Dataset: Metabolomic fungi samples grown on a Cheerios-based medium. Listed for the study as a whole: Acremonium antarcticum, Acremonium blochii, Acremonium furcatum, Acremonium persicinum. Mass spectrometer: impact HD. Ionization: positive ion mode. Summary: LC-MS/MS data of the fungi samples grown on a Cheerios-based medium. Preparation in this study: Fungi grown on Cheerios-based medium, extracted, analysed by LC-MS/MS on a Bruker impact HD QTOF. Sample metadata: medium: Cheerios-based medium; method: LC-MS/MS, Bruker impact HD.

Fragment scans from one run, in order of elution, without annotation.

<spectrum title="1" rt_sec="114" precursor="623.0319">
<x>289.939 290.925 331.952 351.963 393.973 413.975 415.970 455.989 457.985 475.991 477.988 478.978 540.007 541.007 558.017 623.032</x>
<height>4 6 6 8 13 12 8 20 4 20 34 4 85 7 27 100</height>
</spectrum>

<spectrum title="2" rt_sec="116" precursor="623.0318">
<x>289.943 290.924 331.954 351.963 373.965 393.971 413.977 415.968 455.988 457.981 475.996 477.991 478.986 540.008 541.008 558.015 559.019 623.032</x>
<height>6 4 9 6 4 16 9 12 14 7 16 31 4 73 10 22 5 100</height>
</spectrum>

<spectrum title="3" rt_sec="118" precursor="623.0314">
<x>274.933 289.944 329.961 331.959 351.958 352.941 393.970 413.975 415.971 455.984 475.995 477.990 479.000 540.008 541.004 558.018 559.020 623.033</x>
<height>4 6 5 5 10 5 19 6 11 11 17 33 5 76 7 30 5 100</height>
</spectrum>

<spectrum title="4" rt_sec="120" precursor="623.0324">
<x>125.994 287.949 311.947 331.953 351.959 353.950 393.970 413.978 415.971 455.987 457.980 475.998 477.990 478.994 540.005 541.009 558.020 623.032</x>
<height>6 7 6 13 8 6 12 14 13 10 5 14 39 7 95 9 32 100</height>
</spectrum>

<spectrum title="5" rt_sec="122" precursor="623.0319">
<x>287.945 289.946 331.954 333.947 391.976 393.972 411.978 413.974 415.971 455.985 457.979 475.993 477.988 478.987 540.006 541.005 558.015 623.033</x>
<height>4 9 8 4 4 15 4 6 7 16 5 14 22 4 81 6 27 100</height>
</spectrum>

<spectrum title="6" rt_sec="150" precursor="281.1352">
<x>80.049 92.048 95.058 108.045 122.073 123.079 124.086 125.069 125.090 156.011 186.031 204.044 205.045 213.112 214.118 223.092 279.091 279.156</x>
<height>5 41 8 59 4 7 100 5 6 39 29 61 7 20 11 8 21 5</height>
</spectrum>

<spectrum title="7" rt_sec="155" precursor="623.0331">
<x>269.936 289.942 309.953 331.952 333.952 351.955 353.954 373.964 393.970 413.976 415.969 455.983 475.991 477.988 540.005 541.011 558.018 623.031</x>
<height>7 5 4 8 4 5 5 5 17 9 10 14 19 25 73 8 26 100</height>
</spectrum>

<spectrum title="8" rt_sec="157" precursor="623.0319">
<x>267.942 289.942 329.956 331.957 349.962 351.968 353.956 393.970 413.978 415.970 455.988 475.994 477.990 478.985 540.008 541.006 558.016 623.034</x>
<height>4 5 3 7 4 6 4 11 10 10 16 19 25 4 74 6 22 100</height>
</spectrum>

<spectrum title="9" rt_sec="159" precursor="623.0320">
<x>289.940 291.940 331.951 353.957 391.976 393.973 413.977 415.971 455.984 457.990 475.994 477.989 540.006 541.007 558.019 559.019 623.033</x>
<height>7 4 6 7 5 14 14 8 11 8 10 30 77 13 30 4 100</height>
</spectrum>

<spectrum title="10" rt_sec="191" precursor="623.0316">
<x>269.933 289.940 331.954 333.949 351.962 353.961 393.975 413.974 415.973 455.984 457.988 475.997 477.988 540.006 541.007 558.015 559.020 623.034</x>
<height>4 6 5 5 4 4 18 10 8 14 4 14 28 81 12 27 4 100</height>
</spectrum>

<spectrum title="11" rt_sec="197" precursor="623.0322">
<x>125.990 289.944 321.169 329.957 331.956 349.966 351.960 393.968 413.972 415.972 455.990 475.990 477.989 478.989 540.007 541.009 558.018 623.031</x>
<height>4 5 5 5 5 5 9 16 8 12 17 16 26 5 73 8 31 100</height>
</spectrum>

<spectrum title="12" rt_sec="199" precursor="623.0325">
<x>181.082 245.936 269.939 331.952 333.946 351.960 393.971 413.975 415.968 416.952 455.986 457.978 475.995 477.989 540.005 541.007 558.019 623.032</x>
<height>4 5 6 9 4 7 17 5 7 5 11 6 11 21 69 10 23 100</height>
</spectrum>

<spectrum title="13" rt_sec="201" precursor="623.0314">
<x>274.934 289.942 323.147 331.959 351.963 353.158 393.971 413.979 415.974 455.985 457.988 475.995 477.989 478.990 540.005 541.005 558.018 623.032</x>
<height>7 9 10 8 9 5 18 14 7 14 5 15 28 6 96 12 30 100</height>
</spectrum>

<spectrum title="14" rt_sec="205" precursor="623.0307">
<x>181.083 209.076 259.058 323.145 331.954 353.954 393.976 413.978 415.974 455.991 457.982 475.991 477.989 540.005 541.003 558.014 559.014 623.031</x>
<height>6 4 7 7 6 5 11 9 8 13 5 18 29 78 10 19 5 100</height>
</spectrum>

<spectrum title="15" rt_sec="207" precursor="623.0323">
<x>323.146 325.126 331.957 351.960 354.947 373.971 393.967 413.976 415.973 455.987 457.979 475.996 477.989 478.990 540.008 541.008 558.017 623.032</x>
<height>16 5 9 9 7 5 8 11 6 16 5 16 26 5 88 11 27 100</height>
</spectrum>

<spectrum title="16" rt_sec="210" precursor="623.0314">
<x>123.044 209.079 295.150 331.951 353.157 391.971 393.971 413.974 415.972 455.988 457.985 475.992 477.991 478.990 540.007 541.012 558.016 623.035</x>
<height>5 5 5 9 5 6 18 11 10 18 5 20 29 5 81 8 29 100</height>
</spectrum>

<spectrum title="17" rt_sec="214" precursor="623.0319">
<x>123.043 223.095 287.950 289.942 290.927 331.951 391.973 393.973 413.976 415.972 455.988 475.992 477.989 479.001 540.007 541.004 558.013 623.032</x>
<height>6 5 6 11 6 5 5 15 9 6 15 16 28 5 78 7 26 100</height>
</spectrum>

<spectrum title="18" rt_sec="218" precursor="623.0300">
<x>123.042 197.077 237.107 290.927 311.155 331.952 333.943 373.964 393.967 413.977 415.970 455.984 475.993 477.990 540.004 541.007 558.014 623.032</x>
<height>8 7 6 6 7 12 7 5 16 15 9 19 15 38 91 11 28 100</height>
</spectrum>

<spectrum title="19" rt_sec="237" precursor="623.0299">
<x>123.041 123.082 137.057 181.081 209.079 291.936 331.958 351.960 393.974 413.975 415.972 455.984 475.990 477.989 540.006 541.010 558.019 623.033</x>
<height>8 7 8 5 7 6 10 11 16 16 9 15 21 41 79 10 23 100</height>
</spectrum>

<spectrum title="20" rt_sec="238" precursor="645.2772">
<x>123.041 137.055 163.039 181.051 181.083 195.096 197.078 209.079 219.100 231.101 253.141 255.121 287.164 288.167 325.091 329.162</x>
<height>11 4 14 6 5 4 7 3 3 6 3 3 100 21 4 8</height>
</spectrum>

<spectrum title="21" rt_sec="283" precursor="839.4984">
<x>97.065 123.041 152.070 153.079 181.077 195.094 197.078 209.075 237.114 253.108 269.133 281.136 309.165 311.145 325.155 423.116 811.493 839.499</x>
<height>2 3 2 4 2 1 2 2 1 3 2 2 1 1 1 4 2 100</height>
</spectrum>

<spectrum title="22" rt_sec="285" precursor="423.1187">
<x>93.059 109.102 123.039 124.075 125.059 137.055 137.095 138.055 152.070 153.078 154.081 174.112 205.087 209.080 216.042 245.201 270.040 295.151</x>
<height>5 4 5 24 7 4 6 48 32 100 8 7 5 6 5 4 9 4</height>
</spectrum>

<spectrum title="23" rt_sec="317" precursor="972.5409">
<x>199.107 231.150 318.180 334.177 335.178 346.176 360.192 397.246 445.244 446.246 516.282 539.318 542.299 543.302 624.375 625.369 841.482 912.518</x>
<height>25 14 15 100 22 67 47 22 96 22 24 17 43 19 43 15 21 14</height>
</spectrum>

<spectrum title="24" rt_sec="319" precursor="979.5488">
<x>199.107 231.148 318.184 334.176 335.180 346.177 360.193 397.244 445.245 446.247 516.284 539.320 542.298 601.334 638.389 639.389 756.430 841.480</x>
<height>15 11 10 100 23 59 49 17 76 26 26 12 41 11 37 11 14 17</height>
</spectrum>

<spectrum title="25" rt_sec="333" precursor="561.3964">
<x>97.063 99.045 109.066 123.079 137.055 165.056 179.070 195.100 197.079 209.081 223.097 238.110 253.141 255.122 291.156 305.137 559.395 561.395</x>
<height>9 9 8 17 8 11 7 12 12 13 13 7 10 7 9 8 7 100</height>
</spectrum>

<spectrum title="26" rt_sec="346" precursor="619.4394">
<x>123.041 137.056 181.079 193.083 195.099 197.076 211.096 255.119 311.149 329.161 393.967 413.977 455.983 475.995 477.989 540.006 558.010 619.439</x>
<height>10 8 5 5 6 6 5 8 6 10 10 6 6 9 8 40 9 100</height>
</spectrum>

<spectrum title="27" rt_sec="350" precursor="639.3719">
<x>123.040 181.081 195.100 209.080 251.125 255.120 311.144 323.146 336.109 351.215 411.236 412.240 419.238 420.248 479.259 480.268 579.350 639.371</x>
<height>9 6 5 9 18 5 5 5 4 12 57 12 21 6 22 7 21 100</height>
</spectrum>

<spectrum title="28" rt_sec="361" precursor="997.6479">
<x>97.066 123.040 137.059 179.068 237.111 253.110 269.138 279.119 492.311 493.303 507.226 509.277 510.319 511.230 511.322 512.329 513.236 543.281</x>
<height>4 14 7 4 4 8 6 4 9 4 4 6 100 5 46 6 5 4</height>
</spectrum>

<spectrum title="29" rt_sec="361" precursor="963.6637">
<x>123.043 137.056 138.063 139.071 191.066 195.102 197.078 225.075 251.124 458.325 471.224 473.207 476.334 477.219 477.340 483.222 510.320 511.317</x>
<height>17 15 10 10 9 15 18 8 11 8 16 9 78 16 35 10 100 23</height>
</spectrum>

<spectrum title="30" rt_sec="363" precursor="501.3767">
<x>95.086 109.061 123.042 123.083 137.057 163.070 181.084 193.083 223.095 235.130 237.109 251.124 255.120 271.115 295.150 309.165 311.147 501.377</x>
<height>4 3 12 4 6 4 7 3 7 5 6 3 6 3 3 3 3 100</height>
</spectrum>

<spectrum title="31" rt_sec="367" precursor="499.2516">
<x>123.040 137.057 153.090 165.053 179.067 181.082 193.082 195.102 197.078 205.083 237.112 239.092 251.122 253.137 255.122 267.122 309.128 499.254</x>
<height>85 80 33 36 60 100 61 42 35 33 78 41 34 34 55 44 35 39</height>
</spectrum>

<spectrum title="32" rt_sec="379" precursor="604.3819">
<x>123.042 137.056 181.083 193.084 195.098 197.077 209.076 223.096 237.108 251.122 265.105 313.162 329.154 428.245 546.304 548.315 602.367 604.381</x>
<height>6 4 3 4 3 4 3 3 3 3 3 3 5 3 10 11 71 100</height>
</spectrum>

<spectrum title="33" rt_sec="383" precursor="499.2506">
<x>121.061 123.041 137.057 163.074 181.082 193.082 197.078 209.079 223.094 237.109 251.091 253.104 255.120 269.136 295.154 309.165 369.195 499.250</x>
<height>40 95 47 39 100 50 50 45 37 68 38 79 63 37 43 43 45 46</height>
</spectrum>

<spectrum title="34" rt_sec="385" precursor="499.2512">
<x>121.062 123.042 165.051 179.068 181.086 183.063 193.085 195.099 197.078 223.091 237.110 253.103 255.118 267.118 281.135 295.153 497.267 499.256</x>
<height>32 100 29 36 63 28 34 48 29 30 58 33 28 46 26 45 25 25</height>
</spectrum>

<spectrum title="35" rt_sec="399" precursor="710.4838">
<x>123.040 137.058 209.078 237.110 255.118 284.127 286.141 302.138 312.124 330.134 331.136 348.145 358.130 374.123 376.138 386.196 394.151 404.205</x>
<height>33 43 31 31 31 94 50 77 41 89 35 80 36 40 100 58 46 42</height>
</spectrum>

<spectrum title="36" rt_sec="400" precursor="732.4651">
<x>123.041 137.056 181.082 193.084 195.099 197.077 209.078 221.114 255.120 329.153 341.156 385.183 387.197 425.213 674.392 676.398 730.451 732.464</x>
<height>10 7 8 4 5 6 6 4 6 4 4 4 5 6 6 6 95 100</height>
</spectrum>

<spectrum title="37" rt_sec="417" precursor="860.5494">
<x>123.039 181.082 193.084 195.099 197.077 209.079 211.096 223.091 237.110 255.119 295.149 425.216 443.220 804.483 805.487 806.506 858.532 860.549</x>
<height>1 1 1 1 1 1 1 1 1 1 1 1 1 2 1 1 13 100</height>
</spectrum>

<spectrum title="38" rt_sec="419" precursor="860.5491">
<x>123.042 137.058 181.083 195.098 197.076 209.080 237.108 253.103 255.120 311.145 415.178 416.179 443.224 471.236 527.302 528.304 858.534 860.549</x>
<height>8 7 9 7 5 5 5 4 6 5 16 7 5 19 15 8 67 100</height>
</spectrum>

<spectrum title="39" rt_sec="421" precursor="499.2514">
<x>121.063 123.041 137.056 165.052 179.070 181.084 183.062 195.100 209.078 223.095 235.128 237.111 239.121 251.123 253.104 255.120 295.152 325.158</x>
<height>49 100 60 39 48 83 43 60 64 54 39 72 37 44 39 78 60 38</height>
</spectrum>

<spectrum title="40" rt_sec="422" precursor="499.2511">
<x>123.042 137.057 177.089 179.068 181.084 183.063 193.083 195.099 197.077 209.079 223.092 235.134 237.112 251.126 253.103 255.119 267.118 295.148</x>
<height>100 48 36 38 43 31 32 40 54 44 37 27 48 29 28 82 37 25</height>
</spectrum>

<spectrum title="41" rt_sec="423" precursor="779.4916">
<x>123.040 137.057 179.071 181.080 183.062 197.079 209.077 223.092 253.105 255.119 311.146 381.190 399.204 403.194 441.215 723.425 777.474 779.494</x>
<height>10 5 5 4 4 5 5 4 5 5 4 4 5 5 4 7 13 100</height>
</spectrum>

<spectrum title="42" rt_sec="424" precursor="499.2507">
<x>123.041 137.056 179.068 179.105 181.083 195.097 197.078 209.077 211.093 223.095 237.111 251.127 253.142 255.122 267.121 293.137 295.151 499.249</x>
<height>100 31 24 30 48 22 27 36 20 20 39 33 25 29 27 26 37 23</height>
</spectrum>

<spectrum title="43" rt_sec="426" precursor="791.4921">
<x>123.042 137.057 195.099 209.078 223.094 255.119 267.120 661.353 679.361 735.430 736.431 791.492</x>
<height>1 1 1 1 1 1 1 1 1 4 2 100</height>
</spectrum>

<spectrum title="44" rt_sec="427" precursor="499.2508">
<x>121.061 123.040 137.056 181.084 193.086 195.097 197.077 209.078 223.094 235.126 237.110 251.129 253.104 255.119 269.137 283.116 295.152 309.134</x>
<height>32 100 31 67 21 32 35 38 22 20 54 25 27 39 19 18 21 21</height>
</spectrum>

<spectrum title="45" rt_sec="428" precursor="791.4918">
<x>123.040 137.056 179.067 181.082 195.100 197.078 209.076 237.108 255.120 269.132 283.116 329.159 341.157 728.516 735.430 736.429 788.526 791.492</x>
<height>4 2 1 3 2 2 2 2 2 1 1 2 1 1 5 1 3 100</height>
</spectrum>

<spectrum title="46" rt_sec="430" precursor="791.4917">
<x>123.040 137.058 181.082 195.098 197.079 209.078 255.120 267.119 329.155 387.197 397.184 399.194 661.356 735.432 736.428 788.538 789.538 791.491</x>
<height>2 1 2 1 1 1 2 1 1 1 1 1 1 5 2 1 1 100</height>
</spectrum>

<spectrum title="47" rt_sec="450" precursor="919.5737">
<x>123.040 137.058 181.084 183.066 195.099 209.076 223.095 225.072 253.107 255.122 267.123 425.211 455.220 515.242 863.507 916.609 917.612 919.578</x>
<height>4 5 2 2 2 3 2 2 2 3 3 2 2 2 2 2 2 100</height>
</spectrum>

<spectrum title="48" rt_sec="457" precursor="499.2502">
<x>121.063 123.041 137.057 163.074 179.067 181.083 193.086 195.100 197.078 209.077 223.092 237.109 251.084 251.126 253.108 255.118 369.190 497.244</x>
<height>34 100 49 35 49 58 36 49 36 61 37 96 35 52 38 68 33 35</height>
</spectrum>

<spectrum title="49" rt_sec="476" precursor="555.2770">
<x>123.042 137.057 163.072 179.069 181.084 193.083 195.100 197.076 209.078 221.115 223.093 237.108 251.125 253.106 279.122 295.154 309.173 311.146</x>
<height>100 59 29 35 47 33 41 29 45 29 28 64 34 34 33 59 31 27</height>
</spectrum>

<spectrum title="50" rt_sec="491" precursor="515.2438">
<x>123.040 137.056 165.052 179.068 181.082 195.099 197.077 209.079 223.093 237.110 239.122 253.101 255.120 267.119 295.149 311.146 325.159 513.268</x>
<height>100 40 19 17 58 26 39 38 24 28 18 18 48 23 17 21 19 28</height>
</spectrum>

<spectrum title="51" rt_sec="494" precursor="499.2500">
<x>123.041 137.057 177.087 179.066 181.082 193.087 195.099 197.078 209.077 211.094 223.093 237.108 251.125 255.118 295.151 309.167 369.193 499.249</x>
<height>100 43 28 27 50 24 36 23 45 22 26 45 27 47 49 27 29 30</height>
</spectrum>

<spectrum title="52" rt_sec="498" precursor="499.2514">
<x>123.042 137.056 179.105 181.084 183.062 193.084 195.100 197.079 209.078 221.114 223.094 237.109 251.127 253.106 255.119 295.152 309.165 499.256</x>
<height>100 36 26 52 33 28 51 31 41 25 38 38 32 23 37 24 21 22</height>
</spectrum>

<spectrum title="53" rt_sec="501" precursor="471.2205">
<x>123.041 137.060 163.072 179.104 181.084 197.079 207.102 209.079 221.077 223.092 224.095 237.110 251.088 255.120 267.118 281.133 341.153 469.239</x>
<height>100 42 33 49 99 33 51 93 25 42 35 54 27 62 50 44 35 42</height>
</spectrum>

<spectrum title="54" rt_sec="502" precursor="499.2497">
<x>121.063 123.040 137.056 165.055 177.088 179.102 181.084 193.084 195.098 197.078 209.077 237.111 251.125 255.121 295.149 309.170 367.174 499.257</x>
<height>26 100 40 26 40 27 68 26 26 25 29 38 27 33 36 33 26 27</height>
</spectrum>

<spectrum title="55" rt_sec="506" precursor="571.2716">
<x>121.061 123.040 137.056 181.083 195.097 197.077 209.077 211.097 223.094 237.108 251.088 255.118 267.122 295.150 311.147 313.165 323.146 329.155</x>
<height>30 100 60 85 62 59 51 43 30 41 25 38 38 28 28 41 25 51</height>
</spectrum>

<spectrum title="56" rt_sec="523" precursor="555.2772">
<x>121.062 123.042 137.056 165.049 181.084 183.063 193.082 195.098 197.077 209.076 235.129 237.112 253.140 255.119 267.121 295.153 311.145 553.280</x>
<height>29 100 30 24 65 26 47 66 27 31 24 42 32 40 33 40 28 27</height>
</spectrum>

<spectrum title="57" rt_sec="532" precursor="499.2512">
<x>121.062 123.041 137.056 177.088 179.069 179.102 181.084 193.082 195.097 197.078 209.078 221.117 223.094 237.111 255.120 295.153 497.237 499.255</x>
<height>32 100 29 23 28 24 59 31 33 32 50 25 46 51 30 25 24 22</height>
</spectrum>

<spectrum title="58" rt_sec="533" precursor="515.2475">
<x>123.041 137.056 165.052 179.069 179.103 181.082 195.097 197.081 209.079 223.093 237.110 251.125 253.102 255.118 267.121 281.135 283.117 383.203</x>
<height>100 41 22 25 35 61 30 55 42 32 39 36 24 50 27 23 24 22</height>
</spectrum>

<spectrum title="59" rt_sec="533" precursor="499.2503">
<x>123.041 137.057 163.074 165.054 181.082 183.060 193.084 195.101 197.078 209.079 223.095 237.110 253.105 255.121 267.119 295.151 369.190 497.229</x>
<height>100 33 23 25 55 24 33 44 38 34 25 55 27 46 31 48 24 21</height>
</spectrum>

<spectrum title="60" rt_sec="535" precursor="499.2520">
<x>121.062 123.041 137.056 163.073 165.053 179.068 181.084 183.063 193.083 195.099 197.078 209.078 223.094 237.110 251.130 253.143 255.120 295.153</x>
<height>21 100 32 19 20 19 77 26 40 28 37 39 26 49 20 20 28 29</height>
</spectrum>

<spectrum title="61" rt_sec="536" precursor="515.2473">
<x>121.061 123.041 137.058 138.062 165.052 181.083 183.062 195.100 197.077 209.078 211.096 237.111 251.124 255.122 267.123 269.136 295.151 515.249</x>
<height>22 100 61 17 19 70 28 55 49 33 20 44 24 50 27 25 18 18</height>
</spectrum>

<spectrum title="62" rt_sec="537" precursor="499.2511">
<x>123.041 137.057 177.090 181.084 193.083 195.099 197.077 209.078 223.094 235.130 237.111 251.124 255.120 293.139 295.150 309.171 497.275 499.252</x>
<height>100 44 34 66 37 50 48 45 44 35 62 35 48 32 33 31 32 35</height>
</spectrum>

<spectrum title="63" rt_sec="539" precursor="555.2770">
<x>123.041 137.056 179.068 181.084 193.082 195.098 197.077 209.078 223.091 237.110 253.143 267.120 279.120 283.117 295.149 297.130 309.168 311.150</x>
<height>100 43 26 67 31 57 34 43 32 50 28 26 33 25 37 36 37 36</height>
</spectrum>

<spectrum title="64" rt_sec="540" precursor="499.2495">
<x>121.062 123.041 137.057 177.089 179.067 181.084 193.085 195.099 197.077 209.079 221.114 223.095 237.111 251.124 255.122 267.121 295.148 499.255</x>
<height>42 100 60 27 22 76 27 69 48 27 26 31 54 22 48 27 26 26</height>
</spectrum>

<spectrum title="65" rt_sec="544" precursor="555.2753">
<x>123.040 137.056 179.066 181.083 193.081 195.099 197.076 209.080 211.093 221.116 223.091 237.109 251.124 253.102 295.150 309.131 311.145 313.161</x>
<height>100 38 31 81 37 35 33 30 31 29 29 68 40 31 27 26 34 27</height>
</spectrum>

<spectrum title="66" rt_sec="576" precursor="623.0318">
<x>291.939 331.954 351.958 353.959 393.969 413.975 415.972 455.985 457.978 475.999 477.991 478.982 495.998 540.006 541.014 558.016 559.024 623.033</x>
<height>5 7 10 4 17 14 14 17 5 10 27 5 5 82 10 29 5 100</height>
</spectrum>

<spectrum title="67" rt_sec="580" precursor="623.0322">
<x>289.944 331.953 333.945 351.962 373.968 393.968 395.965 413.975 415.971 455.989 457.981 475.990 477.989 540.006 541.003 558.013 559.017 623.032</x>
<height>7 8 6 9 5 15 6 12 9 14 5 12 22 83 12 28 5 100</height>
</spectrum>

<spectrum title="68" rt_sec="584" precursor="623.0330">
<x>289.943 331.954 351.957 353.956 373.958 393.969 413.972 415.979 455.986 457.986 475.996 477.992 478.982 540.006 541.010 558.019 559.024 623.033</x>
<height>8 10 4 5 5 17 12 7 17 6 19 32 5 99 7 26 5 100</height>
</spectrum>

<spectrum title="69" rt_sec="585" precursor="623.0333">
<x>290.926 331.952 351.963 373.966 393.970 395.970 411.981 413.974 415.968 455.986 475.990 477.990 478.989 496.001 540.007 541.005 558.015 623.031</x>
<height>4 9 10 5 17 4 5 18 13 12 16 27 4 4 80 12 28 100</height>
</spectrum>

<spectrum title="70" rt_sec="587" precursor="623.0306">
<x>289.942 290.926 329.959 331.959 351.958 393.972 413.979 415.971 455.988 457.982 475.996 477.989 478.992 540.007 541.005 558.015 559.021 623.032</x>
<height>5 7 4 4 4 16 13 8 12 4 13 21 5 79 6 31 5 100</height>
</spectrum>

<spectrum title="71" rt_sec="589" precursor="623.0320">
<x>289.940 290.930 291.942 331.953 351.957 393.971 413.978 415.972 455.983 457.988 475.992 477.987 478.986 540.004 541.006 558.017 559.019 623.032</x>
<height>5 4 5 10 6 17 11 7 11 4 19 26 4 77 7 26 4 100</height>
</spectrum>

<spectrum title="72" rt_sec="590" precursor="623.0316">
<x>290.921 291.940 331.954 351.955 373.965 393.968 413.978 415.971 455.985 475.992 476.995 477.988 478.985 540.006 541.005 558.020 559.022 623.031</x>
<height>5 5 8 5 5 14 9 11 15 23 5 23 5 86 10 32 7 100</height>
</spectrum>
